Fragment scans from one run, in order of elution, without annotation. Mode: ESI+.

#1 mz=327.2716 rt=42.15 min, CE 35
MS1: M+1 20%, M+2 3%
213.201  58;
227.121  57;
249.304  68;
309.130  999

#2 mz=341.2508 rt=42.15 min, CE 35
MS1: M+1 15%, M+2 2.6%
247.304  63;
323.331  999

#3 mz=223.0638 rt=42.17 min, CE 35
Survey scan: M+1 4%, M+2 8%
207.072  999;
208.132  188;
209.030  69

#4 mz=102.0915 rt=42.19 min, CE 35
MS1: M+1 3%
60.137  702;
74.156  67;
81.673  999;
89.814  50;
90.512  256

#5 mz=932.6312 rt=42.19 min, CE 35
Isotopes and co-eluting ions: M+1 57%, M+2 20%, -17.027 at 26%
484.429  310;
591.242  999;
655.190  536;
731.638  271;
733.032  387;
759.395  271;
761.233  329;
771.619  463;
772.363  433;
816.410  277;
827.551  569;
829.668  463;
881.792  406;
914.509  837

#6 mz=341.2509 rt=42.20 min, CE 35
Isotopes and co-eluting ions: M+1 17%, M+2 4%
135.123  47;
247.243  56;
323.215  999

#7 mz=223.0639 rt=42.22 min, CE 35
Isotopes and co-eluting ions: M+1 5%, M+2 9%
207.070  999;
208.045  205;
209.046  80

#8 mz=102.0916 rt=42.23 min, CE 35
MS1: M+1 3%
60.154  692;
74.154  72;
81.679  999;
90.383  263

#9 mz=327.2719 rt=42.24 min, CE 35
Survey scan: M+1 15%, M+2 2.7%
213.151  69;
227.119  40;
249.286  89;
309.200  999

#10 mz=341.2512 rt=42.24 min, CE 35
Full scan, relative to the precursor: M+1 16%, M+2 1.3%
135.117  45;
247.234  55;
323.249  999

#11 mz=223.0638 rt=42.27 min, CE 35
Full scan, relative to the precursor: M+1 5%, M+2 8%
207.046  999;
209.026  71

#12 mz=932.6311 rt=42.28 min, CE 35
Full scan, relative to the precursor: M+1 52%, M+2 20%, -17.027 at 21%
313.088  358;
519.399  255;
591.165  446;
620.114  260;
653.349  999;
675.682  332;
683.331  586;
704.549  304;
721.773  316;
743.478  336;
791.935  241;
867.149  470;
909.185  531;
914.175  975

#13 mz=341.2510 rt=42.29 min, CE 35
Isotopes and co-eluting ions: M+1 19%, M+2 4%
135.091  44;
323.216  999

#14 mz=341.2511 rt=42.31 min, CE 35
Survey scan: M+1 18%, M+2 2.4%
247.208  69;
323.218  999;
324.301  189

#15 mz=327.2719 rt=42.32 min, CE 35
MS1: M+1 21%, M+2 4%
213.129  60;
226.981  43;
249.182  104;
281.177  46;
309.201  999

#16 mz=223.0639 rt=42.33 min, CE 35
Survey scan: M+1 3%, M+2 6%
207.067  999;
209.023  66

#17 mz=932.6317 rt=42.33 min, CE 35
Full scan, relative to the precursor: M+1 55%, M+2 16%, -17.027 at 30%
590.989  384;
649.473  485;
653.278  939;
655.441  521;
681.336  481;
683.504  999;
753.651  210;
760.316  240;
767.915  252;
842.569  203;
896.796  179;
913.747  650;
914.557  450;
916.106  179

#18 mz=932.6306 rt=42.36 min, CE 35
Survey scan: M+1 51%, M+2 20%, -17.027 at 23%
475.264  216;
519.541  384;
573.688  227;
590.786  295;
606.290  247;
653.443  999;
655.523  345;
681.456  334;
683.448  495;
888.457  298;
902.803  395;
908.404  359;
913.837  430;
914.657  290

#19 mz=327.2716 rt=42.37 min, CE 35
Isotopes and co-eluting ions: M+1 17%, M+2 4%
213.052  52;
227.015  48;
309.204  999

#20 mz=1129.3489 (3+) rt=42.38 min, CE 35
753.740  469;
797.318  999;
825.766  709;
988.390  493;
1023.903  447;
1080.589  401;
1172.679  341;
1224.148  305;
1337.440  293;
1408.358  427;
1733.634  333;
1734.614  336;
1790.489  372;
1792.113  274

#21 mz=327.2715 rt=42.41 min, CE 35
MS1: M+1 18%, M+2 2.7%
213.238  56;
227.200  46;
249.204  90;
291.183  40;
309.304  999

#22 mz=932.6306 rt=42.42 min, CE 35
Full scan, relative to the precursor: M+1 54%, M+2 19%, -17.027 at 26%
335.216  153;
591.709  145;
604.417  220;
628.649  225;
632.431  254;
653.302  999;
655.400  491;
681.464  541;
683.373  457;
770.396  178;
851.230  234;
872.960  257;
901.724  145;
913.682  345

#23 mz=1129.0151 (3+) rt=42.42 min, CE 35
753.462  217;
797.120  999;
825.790  570;
931.732  516;
988.290  709;
1080.340  535;
1172.072  277;
1408.186  261;
1521.443  248;
1634.599  246;
1733.636  391;
1734.546  222;
1790.630  551;
1791.665  270

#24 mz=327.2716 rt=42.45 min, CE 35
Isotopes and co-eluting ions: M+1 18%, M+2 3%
129.108  53;
213.167  64;
227.227  56;
249.308  82;
309.207  999

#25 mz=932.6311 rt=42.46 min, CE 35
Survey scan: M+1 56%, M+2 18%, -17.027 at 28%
298.355  189;
335.371  218;
491.265  168;
573.215  253;
653.353  999;
655.546  288;
681.381  985;
683.488  400;
771.289  182;
895.041  426;
898.029  162;
900.155  195;
901.039  208;
914.205  665

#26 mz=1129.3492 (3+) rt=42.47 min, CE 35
753.799  432;
796.972  804;
797.615  999;
825.644  658;
875.037  300;
931.829  556;
988.389  523;
1024.218  484;
1080.162  308;
1080.792  390;
1224.195  330;
1337.337  330;
1408.487  316;
1791.673  414

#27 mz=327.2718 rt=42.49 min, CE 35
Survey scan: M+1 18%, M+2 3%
129.001  47;
213.043  66;
249.219  79;
309.112  999;
310.191  179

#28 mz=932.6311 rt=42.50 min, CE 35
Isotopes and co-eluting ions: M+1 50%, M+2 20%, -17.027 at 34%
335.254  857;
573.321  370;
591.317  529;
609.655  392;
653.386  765;
681.659  417;
683.589  456;
757.668  406;
824.871  385;
868.933  645;
878.102  426;
896.510  522;
912.575  607;
914.031  999

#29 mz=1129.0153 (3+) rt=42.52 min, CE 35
753.716  956;
797.011  999;
825.619  668;
875.317  738;
931.541  689;
988.126  936;
1024.166  488;
1080.293  691;
1115.832  461;
1172.799  529;
1224.283  486;
1408.662  666;
1634.610  701;
1790.843  564

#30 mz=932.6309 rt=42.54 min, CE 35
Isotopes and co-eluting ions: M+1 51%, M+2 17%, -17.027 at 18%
591.056  999;
653.411  406;
655.379  334;
681.362  602;
683.404  787;
752.425  225;
769.360  199;
771.604  184;
781.282  265;
788.522  321;
831.661  202;
850.992  177;
913.779  357;
914.883  410

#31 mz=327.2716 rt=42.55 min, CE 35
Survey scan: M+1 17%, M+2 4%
213.138  80;
227.126  71;
249.105  73;
291.236  47;
309.157  999

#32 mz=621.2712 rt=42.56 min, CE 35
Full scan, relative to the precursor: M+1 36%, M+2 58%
533.337  64;
561.289  999;
562.360  116;
589.234  95;
593.330  273

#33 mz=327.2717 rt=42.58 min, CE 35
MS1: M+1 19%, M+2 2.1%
213.187  88;
227.252  51;
249.254  116;
291.248  44;
307.365  42;
309.234  999;
310.212  167

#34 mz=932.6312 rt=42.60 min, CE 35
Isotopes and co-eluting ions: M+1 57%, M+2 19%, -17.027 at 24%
335.106  133;
521.217  193;
573.489  133;
591.110  470;
653.449  999;
655.117  167;
681.518  579;
683.542  254;
791.633  161;
815.827  156;
843.829  246;
860.306  256;
912.277  226;
914.718  149

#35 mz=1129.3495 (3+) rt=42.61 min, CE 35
753.741  900;
797.018  999;
797.786  822;
826.235  936;
875.345  673;
931.911  968;
988.779  595;
1023.871  434;
1116.199  442;
1408.413  539;
1634.533  696;
1733.646  602;
1734.612  540;
1791.501  550

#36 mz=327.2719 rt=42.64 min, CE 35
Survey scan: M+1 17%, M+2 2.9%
213.150  50;
227.171  56;
249.117  100;
309.158  999

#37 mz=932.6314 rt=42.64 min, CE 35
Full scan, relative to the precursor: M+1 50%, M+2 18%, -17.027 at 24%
417.164  464;
563.261  539;
589.751  393;
591.223  503;
653.553  579;
655.431  666;
681.202  422;
771.594  744;
826.418  352;
858.646  456;
887.700  680;
888.549  999;
896.151  612;
914.547  584

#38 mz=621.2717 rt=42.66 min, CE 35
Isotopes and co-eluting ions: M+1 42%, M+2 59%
533.260  52;
561.301  999;
562.258  119;
589.182  101;
593.311  272

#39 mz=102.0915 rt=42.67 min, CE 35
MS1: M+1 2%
83.988  999;
85.115  760;
86.050  54;
97.957  92;
99.053  747

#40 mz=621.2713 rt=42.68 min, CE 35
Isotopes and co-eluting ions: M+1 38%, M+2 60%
533.299  51;
561.289  999;
562.297  92;
589.260  86;
593.347  276

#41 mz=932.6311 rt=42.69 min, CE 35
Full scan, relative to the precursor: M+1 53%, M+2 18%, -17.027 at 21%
313.336  249;
491.069  201;
556.468  189;
562.406  255;
568.331  257;
590.872  311;
653.364  366;
676.651  311;
681.379  999;
770.683  576;
867.825  266;
892.307  294;
900.818  251;
905.166  249

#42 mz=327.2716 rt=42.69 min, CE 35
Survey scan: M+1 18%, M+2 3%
213.104  63;
249.285  78;
309.216  999

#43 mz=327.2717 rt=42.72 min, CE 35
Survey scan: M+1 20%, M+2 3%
129.055  43;
213.092  44;
226.979  40;
249.307  100;
291.234  45;
309.132  999;
310.195  148

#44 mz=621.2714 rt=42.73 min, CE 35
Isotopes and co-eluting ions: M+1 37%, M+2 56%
533.327  60;
561.284  999;
562.315  115;
589.266  98;
593.281  275;
594.299  45

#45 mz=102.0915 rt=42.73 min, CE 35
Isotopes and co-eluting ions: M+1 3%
60.122  732;
74.168  64;
81.636  999;
90.295  304

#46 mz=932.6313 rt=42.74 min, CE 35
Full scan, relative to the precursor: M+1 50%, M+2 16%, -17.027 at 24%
547.627  161;
573.428  267;
591.157  999;
605.799  185;
653.321  494;
655.591  170;
673.482  185;
753.434  180;
827.528  180;
876.247  196;
886.274  185;
912.792  355;
913.681  490;
914.315  540

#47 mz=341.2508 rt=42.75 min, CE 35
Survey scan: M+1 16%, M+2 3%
121.116  57;
231.088  40;
247.213  91;
305.297  45;
323.255  999

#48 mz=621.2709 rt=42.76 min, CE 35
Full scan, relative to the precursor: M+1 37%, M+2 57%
533.289  83;
561.314  999;
562.302  384;
563.320  135;
589.306  109;
593.298  289;
594.289  113

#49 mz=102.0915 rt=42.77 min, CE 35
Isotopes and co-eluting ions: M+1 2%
60.123  704;
74.176  74;
81.594  999;
90.384  247

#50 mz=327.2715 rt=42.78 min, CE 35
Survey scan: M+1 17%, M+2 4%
129.125  45;
213.159  70;
249.193  104;
309.248  999

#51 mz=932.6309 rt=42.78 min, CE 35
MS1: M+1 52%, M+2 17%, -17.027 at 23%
365.007  140;
591.207  999;
653.296  218;
655.562  150;
681.343  126;
730.743  161;
743.425  158;
762.106  121;
768.326  156;
794.394  119;
812.403  130;
912.453  140;
913.360  182;
914.298  247

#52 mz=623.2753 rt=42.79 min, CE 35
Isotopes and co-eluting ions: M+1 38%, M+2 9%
535.336  49;
562.213  327;
563.299  999;
564.305  105;
591.359  103;
594.482  133;
595.388  226

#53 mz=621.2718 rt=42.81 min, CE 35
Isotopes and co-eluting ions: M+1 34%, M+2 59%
533.327  57;
561.281  999;
562.338  357;
563.283  108;
589.346  78;
593.264  267;
594.326  96

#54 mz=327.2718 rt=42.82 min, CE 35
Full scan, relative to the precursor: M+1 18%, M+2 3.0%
129.037  45;
143.182  46;
213.157  82;
227.159  56;
249.154  89;
291.181  48;
309.208  999

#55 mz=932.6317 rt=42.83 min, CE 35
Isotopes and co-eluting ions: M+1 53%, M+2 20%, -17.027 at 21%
313.294  379;
493.594  652;
513.668  243;
580.264  282;
591.212  678;
619.134  257;
653.325  834;
655.338  999;
679.598  202;
681.532  667;
683.447  978;
846.594  360;
914.031  254;
914.804  179

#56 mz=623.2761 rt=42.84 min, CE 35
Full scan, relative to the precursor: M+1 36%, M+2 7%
535.372  44;
562.313  361;
563.348  999;
564.287  76;
590.536  47;
591.351  82;
594.376  121;
595.364  243

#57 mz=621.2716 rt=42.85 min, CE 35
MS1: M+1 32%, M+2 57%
533.291  70;
561.288  999;
562.352  380;
563.393  102;
589.265  79;
593.290  257;
594.346  102

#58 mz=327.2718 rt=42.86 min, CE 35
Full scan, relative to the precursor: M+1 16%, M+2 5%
213.177  46;
227.097  58;
249.152  91;
309.179  999

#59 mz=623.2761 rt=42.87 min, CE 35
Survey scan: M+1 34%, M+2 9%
535.317  50;
562.219  406;
563.346  999;
564.307  81;
590.327  41;
591.309  120;
594.393  128;
595.412  236

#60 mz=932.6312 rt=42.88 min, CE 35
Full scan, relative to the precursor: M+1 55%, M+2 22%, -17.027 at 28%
313.285  442;
538.556  227;
591.326  305;
595.441  408;
653.148  999;
655.415  257;
681.493  923;
832.566  287;
850.617  271;
859.335  313;
891.028  219;
896.370  485;
904.826  326;
914.007  436

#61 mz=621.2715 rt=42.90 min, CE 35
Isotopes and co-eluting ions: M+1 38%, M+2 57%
533.285  69;
561.256  999;
562.313  359;
563.350  113;
589.226  106;
590.232  40;
593.274  264;
594.298  104

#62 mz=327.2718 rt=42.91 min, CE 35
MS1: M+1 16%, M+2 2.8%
129.092  45;
213.126  56;
227.121  51;
309.136  999

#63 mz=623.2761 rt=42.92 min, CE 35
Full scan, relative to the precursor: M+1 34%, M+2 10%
535.382  51;
561.504  49;
562.331  410;
563.311  999;
564.339  88;
590.283  47;
591.311  106;
594.526  153;
595.332  216

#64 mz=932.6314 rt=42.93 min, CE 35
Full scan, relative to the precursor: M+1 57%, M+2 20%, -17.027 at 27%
491.215  264;
547.612  401;
585.462  398;
590.638  488;
591.491  735;
638.846  315;
653.320  999;
681.597  611;
684.025  565;
831.644  259;
834.206  283;
841.325  377;
885.405  377;
913.606  434

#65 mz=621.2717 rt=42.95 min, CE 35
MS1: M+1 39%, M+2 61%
533.335  63;
561.289  999;
562.322  367;
563.343  81;
589.266  83;
593.327  270;
594.350  101

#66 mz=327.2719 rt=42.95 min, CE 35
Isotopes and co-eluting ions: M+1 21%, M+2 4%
213.189  70;
227.054  54;
249.172  86;
309.198  999

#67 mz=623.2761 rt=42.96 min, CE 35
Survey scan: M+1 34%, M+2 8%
535.335  61;
561.484  58;
562.490  499;
563.357  999;
564.360  67;
590.493  43;
591.326  107;
593.560  46;
594.474  129;
595.361  247

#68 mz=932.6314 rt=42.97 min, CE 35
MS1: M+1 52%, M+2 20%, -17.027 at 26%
573.231  410;
589.474  337;
591.210  954;
653.576  793;
655.503  720;
671.069  294;
681.552  999;
703.693  306;
763.369  263;
821.858  315;
884.821  362;
902.303  330;
913.263  675;
914.420  574

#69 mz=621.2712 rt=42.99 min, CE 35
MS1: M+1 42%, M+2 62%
533.361  72;
561.258  999;
562.312  378;
563.356  105;
589.219  92;
593.316  286;
594.325  111

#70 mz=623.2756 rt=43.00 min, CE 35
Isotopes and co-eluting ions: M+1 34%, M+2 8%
535.391  57;
561.483  75;
562.447  600;
563.360  999;
564.284  92;
590.297  72;
591.257  117;
593.540  57;
594.341  121;
595.371  292

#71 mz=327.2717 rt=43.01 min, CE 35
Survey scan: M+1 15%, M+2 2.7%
213.060  46;
227.174  50;
249.194  75;
281.149  50;
291.259  40;
309.195  999

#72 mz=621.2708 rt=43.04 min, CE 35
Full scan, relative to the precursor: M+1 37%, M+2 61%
533.292  67;
561.330  999;
562.288  361;
563.278  141;
589.335  82;
590.281  45;
593.293  268;
594.302  99

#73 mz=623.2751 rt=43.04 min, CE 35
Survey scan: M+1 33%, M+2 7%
535.307  66;
561.431  68;
562.472  575;
563.348  999;
564.350  93;
590.259  57;
591.290  121;
593.401  50;
594.457  168;
595.355  261

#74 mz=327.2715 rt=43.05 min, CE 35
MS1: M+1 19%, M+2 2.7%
129.129  43;
213.104  58;
227.217  51;
249.112  77;
291.274  49;
309.114  999

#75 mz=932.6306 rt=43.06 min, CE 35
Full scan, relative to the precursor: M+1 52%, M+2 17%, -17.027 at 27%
573.600  439;
590.945  657;
595.348  306;
601.501  342;
653.396  743;
681.555  999;
683.472  684;
735.375  486;
796.493  318;
813.671  263;
903.711  268;
912.265  333;
913.662  531;
914.491  839

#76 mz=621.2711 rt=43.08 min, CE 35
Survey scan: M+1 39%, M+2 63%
533.358  74;
561.299  999;
562.286  373;
563.261  59;
589.321  83;
593.337  280;
594.311  107

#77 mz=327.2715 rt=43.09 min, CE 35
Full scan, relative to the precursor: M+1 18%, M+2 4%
213.130  41;
227.081  55;
249.218  85;
291.207  43;
309.199  999

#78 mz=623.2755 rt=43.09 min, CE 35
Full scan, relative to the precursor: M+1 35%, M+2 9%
535.427  47;
562.239  499;
563.334  999;
564.373  73;
590.320  49;
591.333  102;
594.395  139;
595.380  238

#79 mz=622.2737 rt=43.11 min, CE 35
533.393  49;
561.311  999;
562.350  608;
563.371  177;
589.302  103;
590.360  69;
593.342  275;
594.305  169;
595.399  53

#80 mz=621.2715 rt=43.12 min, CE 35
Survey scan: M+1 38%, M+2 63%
533.319  69;
561.303  999;
562.316  370;
563.311  58;
589.190  99;
593.323  271;
594.324  97

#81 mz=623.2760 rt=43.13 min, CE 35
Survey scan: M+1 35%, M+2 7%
535.341  46;
561.505  63;
562.337  465;
563.295  999;
564.259  97;
590.309  43;
591.288  101;
594.346  146;
595.368  264

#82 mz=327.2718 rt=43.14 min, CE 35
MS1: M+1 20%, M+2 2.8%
129.110  42;
213.060  68;
227.066  55;
291.241  42;
309.263  999

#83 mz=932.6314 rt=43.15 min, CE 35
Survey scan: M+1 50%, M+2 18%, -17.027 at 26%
313.153  779;
335.168  348;
497.520  242;
566.284  245;
573.569  301;
591.187  999;
653.589  615;
675.271  393;
681.791  264;
704.455  300;
769.267  325;
868.934  250;
895.730  277;
899.541  397

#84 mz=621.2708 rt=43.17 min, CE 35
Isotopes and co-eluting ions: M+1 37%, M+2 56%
533.271  68;
561.290  999;
562.298  377;
563.315  85;
589.258  99;
590.306  42;
593.274  274;
594.283  106

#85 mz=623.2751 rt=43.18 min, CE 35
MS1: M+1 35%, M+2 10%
535.305  64;
561.273  46;
562.475  692;
563.345  999;
564.310  79;
590.236  59;
591.347  119;
593.572  47;
594.465  139;
595.344  258

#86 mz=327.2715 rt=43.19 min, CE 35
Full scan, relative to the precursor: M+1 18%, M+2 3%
213.182  51;
227.047  49;
249.241  66;
309.134  999

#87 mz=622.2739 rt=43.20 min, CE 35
533.299  50;
561.293  999;
562.332  565;
563.397  165;
589.289  99;
590.281  58;
593.301  298;
594.367  174;
595.348  55

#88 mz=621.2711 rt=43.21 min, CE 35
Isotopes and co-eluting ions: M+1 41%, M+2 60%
533.289  65;
561.245  999;
562.321  375;
563.331  77;
589.244  94;
590.259  45;
593.281  271;
594.344  95

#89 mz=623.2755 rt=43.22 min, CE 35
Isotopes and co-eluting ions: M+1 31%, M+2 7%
535.376  53;
561.255  52;
562.468  772;
563.353  999;
564.353  76;
590.248  74;
591.308  112;
594.458  187;
595.338  260

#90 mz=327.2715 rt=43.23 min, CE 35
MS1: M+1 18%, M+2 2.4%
213.037  75;
227.154  55;
249.311  74;
309.246  999

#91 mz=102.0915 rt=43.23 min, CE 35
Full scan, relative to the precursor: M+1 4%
60.111  689;
74.140  77;
81.643  999;
90.400  242

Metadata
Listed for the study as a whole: Physcomitrium patens, blank sample
Instrument: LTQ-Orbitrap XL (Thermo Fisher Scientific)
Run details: treatment: 18O treatment; tissue: gametophore; organism: Physcomitrium patens; strain: Gransden
Dataset: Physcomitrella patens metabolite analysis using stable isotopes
